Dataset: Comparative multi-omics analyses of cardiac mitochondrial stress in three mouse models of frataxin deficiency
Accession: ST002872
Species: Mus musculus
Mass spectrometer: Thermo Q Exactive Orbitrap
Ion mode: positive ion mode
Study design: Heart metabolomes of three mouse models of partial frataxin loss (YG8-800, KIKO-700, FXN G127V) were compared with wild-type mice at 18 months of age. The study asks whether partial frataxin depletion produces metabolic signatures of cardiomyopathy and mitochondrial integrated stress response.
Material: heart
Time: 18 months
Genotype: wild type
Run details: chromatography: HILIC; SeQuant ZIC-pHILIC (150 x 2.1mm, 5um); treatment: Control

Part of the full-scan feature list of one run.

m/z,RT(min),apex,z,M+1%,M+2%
219.136,5.99,5.3e4,-,-,-
144.102,5.99,4.2e4,-,-,-
159.065,5.99,4.0e4,-,-,-
215.139,6.01,4.0e4,-,-,-
85.028,6.01,3.4e4,-,-,-
116.107,6.04,1.8e5,1,8,-
311.022,6.04,6.0e4,-,-,-
150.091,6.04,5.8e4,-,-,-
127.123,6.04,3.9e4,-,-,-
234.133,6.04,2.3e4,-,-,-
70.064,6.04,2.2e4,-,-,-
105.042,6.06,3.1e5,-,-,-
138.055,6.06,2.7e5,1,7,-
158.117,6.06,2.1e5,1,10,-
325.017,6.06,7.3e4,-,-,-
196.108,6.06,5.8e4,-,-,-
102.055,6.06,5.0e4,-,-,-
374.018,6.06,4.0e4,-,-,-
148.097,6.06,2.8e4,-,-,-
390.075,6.06,2.7e4,-,-,-
431.052,6.06,2.5e4,-,-,-
368.093,6.06,2.4e4,-,-,-
289.040,6.08,2.0e5,1,10,-
327.067,6.08,4.3e4,-,-,-
346.999,6.08,3.1e4,-,-,-
193.002,6.08,2.7e4,-,-,-
305.014,6.08,2.5e4,-,-,-
197.027,6.10,3.6e4,-,-,-
250.051,6.12,5.5e4,-,-,-
235.080,6.12,4.6e4,-,-,-
189.123,6.12,3.6e4,-,-,-
155.118,6.12,3.2e4,-,-,-
263.136,6.12,2.4e4,-,-,-
72.080,6.14,9.5e4,-,-,-
219.071,6.14,4.5e4,-,-,-
137.046,6.16,2.1e5,-,-,-
216.071,6.16,6.3e4,-,-,-
229.126,6.16,4.7e4,-,-,-
257.980,6.16,2.7e4,-,-,-
175.045,6.19,9.1e4,-,-,-
134.060,6.19,4.5e4,-,-,-
241.053,6.19,3.0e4,-,-,-
242.151,6.19,3.0e4,-,-,-
237.051,6.19,2.9e4,-,-,-
211.152,6.19,2.2e4,-,-,-
70.065,6.21,1.2e5,-,-,-
402.212,6.21,5.9e4,1,16,-
469.301,6.21,2.7e4,-,-,-
224.088,6.21,2.4e4,-,-,-
159.028,6.23,4.2e5,-,-,-
139.098,6.23,1.3e5,-,-,-
142.086,6.23,1.2e5,1,14,-
318.191,6.23,1.1e5,-,-,-
72.080,6.23,1.1e5,-,-,-
139.050,6.23,9.4e4,-,-,-
233.113,6.23,3.0e4,-,-,-
222.005,6.23,3.0e4,-,-,-
125.083,6.23,2.9e4,-,-,-
121.039,6.23,2.7e4,-,-,-
610.183,6.23,2.4e4,-,-,-
82.052,6.25,2.6e5,-,-,-
204.993,6.25,2.6e4,-,-,-
759.220,6.25,2.5e4,-,-,-
445.164,6.25,2.4e4,-,-,-
316.067,6.27,3.2e4,-,-,-
166.123,6.29,1.3e5,-,-,-
225.033,6.29,8.6e4,-,-,-
267.110,6.29,5.7e4,-,-,-
229.122,6.29,3.6e4,-,-,-
120.102,6.34,9.8e4,-,-,-
137.039,6.34,3.1e4,-,-,-
88.112,6.34,2.5e4,-,-,-
165.113,6.36,7.6e4,-,-,-
178.072,6.36,4.1e4,-,-,-
222.036,6.36,3.7e4,-,-,-
109.076,6.36,2.9e4,-,-,-
218.966,6.38,3.2e4,-,-,-
219.133,6.38,3.0e4,-,-,-
273.084,6.38,2.8e4,-,-,-
260.062,6.38,2.6e4,-,-,-
184.068,6.38,2.5e4,-,-,-
194.138,6.38,2.4e4,-,-,-
181.009,6.40,3.2e5,-,-,-
295.066,6.40,2.7e5,1,9,-
276.180,6.40,1.5e5,1,14,-
202.991,6.40,1.2e5,-,-,-
244.089,6.40,1.0e5,1,12,-
138.043,6.40,7.8e4,-,-,-
196.983,6.40,4.0e4,-,-,-
136.062,6.42,3.6e5,-,-,-
203.062,6.42,2.9e5,1,12,17
184.057,6.42,2.4e5,1,10,15
195.099,6.42,1.3e5,1,7,-
102.066,6.42,1.3e5,-,-,-
225.083,6.42,1.2e5,-,-,-
99.055,6.42,6.5e4,-,-,-
192.105,6.42,5.9e4,-,-,-
122.554,6.42,5.6e4,-,-,-
279.068,6.42,4.5e4,-,-,-
160.025,6.42,4.4e4,-,-,-
